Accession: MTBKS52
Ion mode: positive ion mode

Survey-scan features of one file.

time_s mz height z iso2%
892 586.524 1.8e1 - -
892 651.641 1.3e1 - -
893 494.465 5.3e1 - -
893 482.456 5.2e1 - -
893 496.473 4.7e1 - -
893 142.987 3.1e1 - -
893 526.518 3.0e1 - -
893 539.521 2.4e1 - -
893 637.622 1.7e1 - -
894 480.443 4.1e1 - -
894 552.531 3.8e1 - -
894 532.467 3.5e1 - -
894 607.595 1.8e1 - -
894 637.605 1.3e1 - -
894 157.081 3.2e1 - -
894 516.444 1.8e1 - -
894 559.485 1.3e1 - -
895 143.953 6.4e1 - -
895 245.872 3.2e1 - -
895 498.497 3.0e1 - -
895 544.468 2.5e1 - -
895 561.506 2.4e1 - -
895 505.244 2.2e1 - -
895 495.472 1.7e1 - -
895 590.553 3.9e1 - -
895 186.978 3.2e1 - -
895 600.542 1.9e1 - -
896 492.449 3.3e1 - -
896 661.634 2.1e1 - -
896 570.465 1.6e1 - -
896 589.526 1.5e1 - -
896 602.548 3.4e1 - -
896 580.183 2.6e1 - -
896 466.430 2.2e1 - -
896 533.461 1.9e1 - -
897 506.458 4.1e1 - -
897 606.577 3.6e1 - -
897 521.470 1.9e1 - -
897 143.064 1.7e1 - -
897 570.567 1.6e1 - -
897 243.877 7.3e1 - -
897 592.567 4.9e1 - -
897 608.593 4.6e1 - -
897 549.511 2.6e1 - -
897 101.965 1.5e1 - -
897 541.550 1.5e1 - -
897 598.625 1.2e1 - -
898 648.631 2.9e1 - -
898 567.558 2.9e1 - -
898 581.564 2.6e1 - -
898 449.249 2.4e1 - -
898 575.513 2.0e1 - -
898 500.495 1.4e1 - -
899 591.549 2.4e1 - -
899 504.451 2.2e1 - -
899 644.604 2.9e1 - -
899 551.530 2.1e1 - -
900 522.488 5.8e1 - -
900 582.582 3.5e1 - -
900 509.479 2.4e1 - -
900 650.632 2.3e1 - -
900 621.602 1.9e1 - -
900 686.633 1.8e1 - -
900 636.633 2.9e1 - -
900 521.487 2.6e1 - -
901 376.311 6.3e1 - -
901 518.464 3.7e1 - -
901 605.552 2.6e1 - -
901 340.162 1.9e1 - -
901 519.458 1.8e1 - -
901 702.667 1.7e1 - -
901 440.416 1.6e1 - -
901 442.432 1.3e1 - -
901 615.559 1.3e1 - -
901 243.881 6.6e1 - -
901 506.450 4.6e1 - -
901 554.552 3.9e1 - -
901 568.559 3.5e1 - -
901 558.487 3.5e1 - -
901 492.439 3.4e1 - -
901 338.168 3.4e1 - -
901 526.524 3.4e1 - -
901 505.227 2.6e1 - -
901 495.461 2.3e1 - -
901 584.594 1.6e1 - -
901 561.494 1.5e1 - -
901 509.266 1.4e1 - -
902 550.515 5.7e1 - -
902 510.492 5.5e1 - -
902 602.555 2.5e1 - -
902 547.488 1.8e1 - -
902 281.244 1.3e1 - -
902 522.494 6.0e1 - -
902 592.560 5.1e1 - -
902 512.498 3.8e1 - -
902 144.982 3.5e1 - -
902 664.653 3.0e1 - -
902 511.478 2.7e1 - -
902 453.773 2.6e1 - -
902 452.419 2.3e1 - -
